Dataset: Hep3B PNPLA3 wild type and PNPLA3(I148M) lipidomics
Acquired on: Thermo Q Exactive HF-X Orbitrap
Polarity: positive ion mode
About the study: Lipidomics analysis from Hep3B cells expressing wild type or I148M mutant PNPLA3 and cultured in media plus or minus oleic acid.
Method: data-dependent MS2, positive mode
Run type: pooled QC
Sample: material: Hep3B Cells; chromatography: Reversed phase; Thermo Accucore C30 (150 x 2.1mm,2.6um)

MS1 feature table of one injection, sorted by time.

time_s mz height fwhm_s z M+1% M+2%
1231 747.6795 8.1e5 3 - - -
1231 209.1886 7.8e5 4 - - -
1231 959.4361 7.6e5 3 - - -
1231 1795.5652 6.8e5 3 - - -
1231 650.5205 6.2e5 5 - - -
1231 843.8803 2.5e6 5 - - -
1231 829.7474 2.5e6 5 - - -
1231 841.7246 2.2e6 5 1 79 -
1231 830.7363 1.5e6 4 - - -
1231 844.8981 1.4e6 4 - - -
1231 857.6977 7.1e5 3 - - -
1231 942.3107 7.0e5 4 - - -
1232 1655.5049 2.4e6 4 1 160 76
1232 893.8307 2.2e6 6 - - -
1232 302.7893 1.9e6 7 - - -
1232 302.7967 1.2e6 3 - - -
1232 703.6245 9.0e5 7 - - -
1232 936.1275 8.4e5 4 - - -
1232 209.1936 7.5e5 4 - - -
1232 967.8486 7.3e5 3 - - -
1232 651.5335 1.6e6 4 - - -
1232 933.7881 1.5e6 5 1 58 -
1232 649.5178 9.6e5 6 - - -
1232 1770.5581 8.1e5 2 - - -
1232 561.4866 7.6e5 7 - - -
1232 209.4393 4.7e5 2 - - -
1233 566.5203 1.2e6 5 - - -
1233 1629.4898 1.2e6 2 1 77 -
1233 524.4745 9.9e5 4 - - -
1233 1835.5966 8.2e5 7 - - -
1233 815.7072 7.6e5 3 - - -
1233 623.5024 7.1e5 3 - - -
1233 1825.6053 1.3e6 8 - - -
1233 907.7752 1.3e6 3 - - -
1233 892.9582 8.0e5 3 - - -
1233 905.7577 5.9e5 4 - - -
1233 535.4713 8.0e5 4 - - -
1234 615.5337 2.2e6 6 1 53 -
1234 580.5365 1.0e6 4 - - -
1234 1886.6225 6.7e5 2 - - -
1234 244.9582 6.2e5 4 - - -
1234 992.8625 2.6e6 4 1 68 -
1234 989.8860 1.1e6 5 - - -
1234 244.9650 6.4e5 4 - - -
1234 745.6562 6.3e5 7 - - -
1235 983.8049 2.9e6 4 1 81 35
1235 1034.9147 2.8e6 4 1 70 30
1235 970.9572 2.6e6 4 - - -
1235 988.8663 2.5e6 5 - - -
1235 1020.8934 1.8e6 4 1 76 38
1235 1836.6026 1.1e6 8 - - -
1235 971.9444 1.0e6 4 - - -
1235 1849.6139 9.7e5 4 1 82 -
1235 244.7070 8.7e5 4 - - -
1235 244.7144 6.6e5 5 - - -
1235 730.6806 6.0e5 3 - - -
1235 1939.6615 2.6e6 3 1 130 -
1235 999.7765 1.2e6 3 1 91 -
1235 978.2871 5.6e5 3 - - -
1236 685.6225 2.7e6 27 - - -
1236 1009.8979 2.6e6 5 1 31 -
1236 746.6750 1.6e6 16 1 49 -
1236 665.5970 1.5e6 126 - - -
1237 994.8759 1.9e6 6 1 79 -
1237 973.7612 1.1e6 3 1 63 -
1237 946.2792 9.0e5 4 - - -
1237 238.2033 8.3e5 5 - - -
1237 1785.5821 7.6e5 4 - - -
1237 238.2102 7.1e5 5 - - -
1237 238.4605 6.2e5 5 - - -
1237 962.4936 2.7e6 4 - - -
1237 966.8472 2.6e6 6 1 70 -
1237 945.2942 2.5e6 4 - - -
1237 1887.6293 2.5e6 4 1 130 -
1237 1861.6139 1.7e6 5 1 112 79
1237 963.5119 9.8e5 3 - - -
1237 985.8821 6.9e5 4 - - -
1237 723.5998 6.5e5 8 - - -
1237 238.4542 6.3e5 5 - - -
1237 657.5920 4.9e5 5 - - -
1238 935.1101 1.6e6 4 - - -
1238 918.6322 1.6e6 4 - - -
1238 931.7709 1.5e6 5 1 45 -
1238 936.1272 9.9e5 3 - - -
1238 919.6220 9.1e5 5 - - -
1239 1837.6157 2.2e6 3 1 142 87
1239 1411.1992 1.5e6 2 1 110 -
1239 665.6538 5.4e5 6 - - -
1239 633.5715 5.2e5 3 - - -
1239 1864.6317 1.1e6 3 - - -
1240 923.7437 1.7e6 4 - - -
1240 625.5180 1.5e6 6 1 48 -
1240 998.9100 1.2e6 4 - - -
1241 902.3265 2.1e6 6 - - -
1241 904.9273 2.0e6 4 - - -
1241 225.8276 9.2e5 4 - - -
1241 225.6993 2.5e6 6 - - -
1241 599.2273 2.2e6 6 - - -
1241 1814.6078 1.8e6 5 - - -
1241 225.9503 1.7e6 7 - - -
1241 600.2200 9.3e5 4 - - -
1241 607.8874 2.5e6 7 - - -
1241 225.7064 2.3e6 6 - - -
1241 903.0415 1.6e6 4 - - -
1241 339.2887 1.2e6 7 - - -
1242 903.3309 2.5e6 6 - - -
1242 904.7385 1.9e6 3 - - -
1242 225.9569 1.6e6 5 - - -
1242 903.5978 8.4e5 4 - - -
1242 903.3041 2.7e6 5 1 57 -
1242 302.7883 2.0e6 4 - - -
1242 608.9017 1.0e6 4 - - -
1244 302.7934 2.2e6 4 - - -
1244 882.7597 2.1e6 4 - - -
1244 219.4526 1.4e6 6 - - -
1245 886.4656 2.3e6 6 - - -
1245 871.2487 2.3e6 6 - - -
1245 877.2744 1.9e6 3 - - -
1245 219.2020 1.8e6 7 - - -
1245 219.4469 1.4e6 6 - - -
1245 219.1958 1.9e6 7 - - -
1246 581.5922 2.0e6 5 - - -
1246 573.4868 2.0e6 5 - - -
1246 860.1115 1.2e6 6 - - -
1246 212.9484 1.2e6 3 - - -
1247 845.5666 1.6e6 5 - - -
1247 212.6979 1.5e6 6 - - -
1247 212.9431 1.3e6 5 - - -
1247 313.2730 1.0e6 3 - - -
1247 833.7589 2.2e6 3 1 42 -
1247 212.6921 1.8e6 5 - - -
1248 555.3037 1.1e6 6 - - -
1248 547.7399 1.0e6 4 - - -
1248 703.6251 9.2e5 15 - - -
1249 206.4395 7.4e5 2 - - -
1249 832.7446 2.6e6 4 - - -
1249 992.8630 2.2e6 5 1 60 -
1249 302.7840 1.7e6 3 - - -
1249 302.7985 1.3e6 5 - - -
1250 818.8866 2.6e6 5 - - -
1250 1697.5523 1.3e6 4 1 140 79
1250 1031.8819 1.2e6 8 - - -
1250 886.7915 1.1e6 3 - - -
1251 1723.5672 1.8e6 6 1 94 66
1251 1775.5991 1.3e6 8 1 132 -
1251 1813.6150 1.3e6 6 1 145 -
1251 1671.5363 9.0e5 3 - - -
1251 225.7000 7.3e5 4 - - -
1251 1018.8785 5.1e5 2 - - -
1252 1750.5862 2.0e6 6 1 83 30
1252 338.3412 5.0e5 3 - - -
1253 665.5975 1.8e6 56 - - -
1253 1749.5827 1.3e6 4 - - -
1253 1030.8794 1.3e6 8 - - -
1253 1839.6317 1.2e6 7 1 135 89
1253 857.4200 1.1e6 4 1 60 -
1253 245.2114 5.0e5 2 - - -
1253 699.6013 4.7e5 5 - - -
1254 989.8945 1.8e6 4 - - -
1254 971.9537 1.7e6 3 - - -
1254 994.8744 1.3e6 6 1 45 -
1254 937.1519 1.3e6 5 - - -
1254 990.9106 1.2e6 3 - - -
1254 963.5224 1.1e6 5 - - -
1254 972.9437 1.0e6 4 - - -
1254 946.2874 9.4e5 6 - - -
1254 870.7587 7.3e5 2 - - -
1254 964.5386 7.2e5 5 - - -
1254 627.5339 2.6e6 6 1 52 -
1254 912.8083 1.9e6 8 - - -
1254 985.8181 1.3e6 4 - - -
1254 920.6190 1.2e6 5 - - -
1254 1777.6057 1.1e6 9 - - -
1254 1891.6614 1.0e6 3 1 135 66
1254 959.8011 9.7e5 5 1 81 -
1254 1036.9260 9.6e5 3 - - -
1254 938.1701 8.7e5 7 - - -
1254 947.2779 8.0e5 5 - - -
1254 1918.6832 7.4e5 3 - - -
1254 839.7411 5.7e5 3 - - -
1255 1801.6144 1.6e6 8 - - -
1255 1880.6660 1.3e6 4 1 59 -
1255 1590.4185 1.2e6 7 - - -
1255 933.7855 1.0e6 6 1 47 -
1255 1022.9091 9.3e5 5 - - -
1255 1865.6435 8.7e5 5 1 122 68
1255 843.7391 7.7e5 3 - - -
1255 937.7644 6.8e5 5 - - -
1255 972.8937 1.8e6 5 1 52 -
1255 1363.2032 1.7e6 3 1 110 74
1255 921.7864 1.6e6 5 1 75 -
1255 1815.6233 1.6e6 9 1 89 63
1255 1853.6447 1.3e6 4 1 151 106
1255 926.0100 1.1e6 4 - - -
1255 917.9418 1.1e6 3 - - -
1255 900.8064 1.0e6 4 - - -
1256 908.7788 2.1e6 6 - - -
1256 924.9896 1.9e6 5 - - -
1256 909.7679 1.2e6 6 - - -
1256 229.2039 5.0e5 3 - - -
1256 229.2097 4.8e5 4 - - -
1256 633.5744 4.3e5 6 - - -
1256 1827.6289 1.7e6 7 1 119 74
1256 668.6155 7.3e5 15 - - -
1256 1802.6173 2.4e6 8 1 72 31
1256 874.7916 2.1e6 5 1 50 -
1256 214.5666 1.6e6 8 - - -
1256 1563.3984 1.4e6 6 1 120 76
1256 419.3146 5.1e5 3 - - -
1257 836.7680 9.8e5 5 - - -
1257 913.7492 5.7e5 2 - - -
1257 899.6457 2.5e6 5 - - -
1257 873.7901 1.6e6 4 - - -
1257 885.0830 8.9e5 5 - - -
1257 222.6997 8.4e5 5 - - -
1257 986.9108 8.2e5 2 - - -
1257 222.7060 6.7e5 5 - - -
1257 384.3251 5.9e5 16 - - -
1257 222.9508 5.4e5 5 - - -
1257 934.8692 5.2e5 3 - - -
1258 884.0945 2.4e6 5 - - -
1258 900.6642 9.3e5 5 - - -
1258 645.5794 5.3e5 6 - - -
1258 955.7909 4.9e5 5 - - -
1258 911.7458 1.5e6 4 1 57 -
1258 1591.4224 5.9e5 2 - - -
1258 222.9564 5.8e5 2 - - -
1259 1056.8937 8.9e5 10 - - -
1259 922.8696 5.5e5 7 - - -
1259 1589.4137 8.5e5 8 - - -
1259 643.5653 8.2e5 6 - - -
1259 847.7712 6.2e5 5 - - -
1259 859.4025 5.6e5 4 - - -
1259 216.4470 5.1e5 5 - - -
1260 873.2900 1.9e6 5 - - -
1260 865.7048 1.5e6 4 - - -
1260 302.7869 1.2e6 3 - - -
1260 302.7954 1.1e6 3 - - -
1260 216.1960 6.6e5 5 - - -
1260 1881.6660 5.6e5 3 - - -
1260 592.5095 5.2e5 4 - - -
1260 657.5916 5.0e5 6 - - -
1260 216.4523 4.5e5 4 - - -
1260 858.4139 1.8e6 5 - - -
1260 885.7296 1.2e6 5 - - -
1260 848.7717 6.6e5 5 - - -
1260 620.5663 6.0e5 8 - - -
1260 760.5822 5.0e5 5 - - -
1260 921.8222 4.6e5 3 - - -
1261 921.8678 1.9e6 7 - - -
1261 747.6794 9.3e5 16 - - -
1261 874.3067 5.6e5 4 - - -
1261 216.2020 5.6e5 3 - - -
1261 1012.8353 3.9e5 5 - - -
1261 654.5524 7.0e5 4 - - -
1261 1537.3821 4.1e5 2 - - -
1261 1021.8946 3.7e5 4 - - -
1261 273.1843 2.9e5 5 - - -
1261 274.2733 2.8e5 5 - - -
1262 707.5957 2.2e6 6 1 54 -
1262 1685.5504 2.0e6 3 1 91 61
1262 989.8498 1.5e6 4 1 70 -
1262 679.5650 1.3e6 7 - - -
1262 895.8423 1.0e6 7 - - -
1262 1016.2714 8.1e5 3 - - -
1262 869.8216 6.4e5 3 - - -
1262 997.6122 6.4e5 4 - - -
1262 723.6002 6.0e5 15 - - -
1262 998.6022 5.3e5 3 - - -
1262 1017.2911 4.9e5 4 - - -
1262 702.6502 3.8e5 6 - - -
1262 993.8661 3.3e5 3 - - -
1262 209.6974 2.7e5 3 - - -
1262 211.1324 2.6e5 6 - - -
1262 831.7346 1.1e6 3 - - -
1262 845.9222 1.1e6 3 - - -
1262 630.6171 7.8e5 4 - - -
1262 1011.8334 6.7e5 5 - - -
1262 832.7250 6.0e5 3 - - -
1262 846.9406 5.9e5 3 - - -
1262 1051.9129 5.0e5 8 - - -
1262 937.1524 4.0e5 4 - - -
1262 920.6185 3.9e5 4 - - -
1262 1029.9323 3.3e5 4 - - -
1263 843.7397 2.1e6 3 1 53 -
1263 537.4865 1.8e6 4 1 48 -
1263 730.6808 7.5e5 15 1 53 -
1263 758.7120 5.7e5 4 - - -
1263 1659.5365 5.6e5 2 1 101 -
1263 859.7138 4.3e5 4 - - -
1263 338.3409 4.0e5 5 - - -
1263 313.3206 3.0e5 4 - - -
1263 209.6927 2.6e5 3 - - -
1263 302.7901 7.7e5 4 - - -
1263 933.7867 7.0e5 4 1 62 -
1263 774.7073 6.6e5 12 - - -
1263 1022.9088 6.3e5 4 - - -
1263 1037.9278 5.6e5 4 - - -
1263 1001.7905 5.2e5 2 - - -
1263 1751.5929 5.1e5 4 1 60 -
1263 669.5809 3.5e5 3 - - -
1263 908.7760 3.2e5 4 - - -
1263 921.7859 2.8e5 3 - - -
1263 963.8361 2.1e6 6 - - -
1263 699.6023 5.0e5 5 - - -
1263 526.4301 2.5e5 3 - - -
1264 985.8177 1.2e6 4 1 79 32
1264 989.8976 7.3e5 5 1 75 -
1264 971.9522 7.1e5 6 1 74 -
1264 965.8432 5.4e5 6 - - -
1264 279.0928 2.4e5 2 - - -
1264 233.0778 1.7e5 2 - - -
1264 980.7439 5.6e5 3 - - -
1264 680.5680 5.6e5 7 - - -
1264 854.8075 4.7e5 5 - - -
1264 959.8009 4.5e5 5 1 69 -
1264 1028.9326 4.2e5 5 - - -
1264 615.5326 3.6e5 5 - - -
1264 1002.7961 3.4e5 2 - - -
1264 704.6314 2.9e5 4 - - -
1265 370.3542 2.9e6 3 - - -
1265 994.8768 1.9e6 4 1 77 -
1265 1023.9123 4.8e5 4 - - -
1265 1058.9085 7.0e5 4 1 78 -
1266 1655.4613 9.6e5 2 1 111 -
1266 653.5488 9.4e5 10 - - -
1266 1893.6744 9.0e5 2 1 140 94
1266 1630.4539 8.0e5 2 - - -
1266 986.8660 1.7e6 3 - - -
1266 214.5701 7.3e5 3 - - -
1267 951.7762 1.9e6 5 1 70 -
1267 1867.6587 1.5e6 2 1 126 94
1267 931.3640 1.8e6 6 - - -
1267 214.5641 1.7e6 2 - - -
1267 232.8355 6.7e5 2 - - -
1267 205.0754 6.6e5 2 - - -
1267 604.5083 6.1e5 3 - - -
1268 930.3213 1.4e6 5 - - -
1268 204.9587 1.3e6 4 - - -
1268 931.0832 1.1e6 3 - - -
1268 1871.6867 7.8e5 2 - - -
1268 924.5918 2.6e6 5 - - -
1268 941.2299 2.6e6 5 - - -
1268 232.7069 1.9e6 5 2 40 -
1268 232.7143 1.8e6 5 2 38 -
1268 232.9579 1.4e6 6 - - -
1268 683.6070 1.4e6 11 - - -
1268 636.2245 1.1e6 5 - - -
1268 232.9648 1.1e6 5 - - -
1268 204.8474 9.6e5 3 - - -
1268 205.0704 8.6e5 3 - - -
1268 204.9642 7.6e5 3 - - -
1269 202.0683 1.2e6 4 - - -
1269 1870.6770 1.1e6 5 - - -
1270 946.8752 2.9e6 7 - - -
1270 626.9544 1.3e6 5 - - -
1270 201.9570 1.0e6 3 - - -
1270 202.0734 9.8e5 3 - - -
1270 666.5994 9.6e5 8 - - -
1270 202.1800 9.3e5 3 - - -
1270 302.7942 2.5e6 4 - - -
1270 302.7857 2.0e6 6 - - -
1270 226.2032 1.9e6 5 - - -
1270 226.4542 1.3e6 5 - - -
1270 226.4607 1.1e6 5 - - -
1270 302.8004 1.1e6 3 - - -
1271 226.2101 1.6e6 5 - - -
1271 657.5808 1.5e6 6 - - -
1271 898.9159 1.9e6 5 - - -
1271 914.8653 1.9e6 5 - - -
1271 905.3208 1.8e6 4 - - -
1271 659.5952 1.7e6 6 1 39 -
1271 947.8798 1.7e6 5 - - -
1271 925.7632 1.5e6 5 - - -
1271 904.3159 1.2e6 4 - - -
1273 601.2216 9.1e5 5 - - -
1273 935.8854 2.7e6 5 1 39 -
1273 1527.3984 2.2e6 7 1 102 70
1273 214.5652 1.9e6 10 - - -
1273 575.5029 9.0e5 10 - - -
1273 219.9567 8.3e5 4 - - -
1274 873.2396 1.6e6 4 - - -
1274 219.6995 1.5e6 5 - - -
1274 861.7870 1.5e6 5 1 66 -
1274 219.7061 1.4e6 5 - - -
1274 888.5060 1.7e6 4 - - -
1274 219.9507 1.1e6 6 - - -
1275 879.2862 9.2e5 4 - - -
1275 899.7437 1.7e6 4 - - -
1275 883.8367 1.0e6 7 - - -
1275 910.8681 9.0e5 4 - - -
1276 640.6025 2.5e6 7 - - -
1276 641.6043 1.7e6 5 - - -
1276 1006.8751 1.1e6 5 - - -
1276 213.4470 7.4e5 4 - - -
1276 1844.6647 6.7e5 5 - - -
1276 846.5677 2.4e6 4 - - -
1276 213.2020 8.5e5 3 - - -
1276 583.6292 7.5e5 5 - - -
1276 575.4810 7.5e5 3 - - -
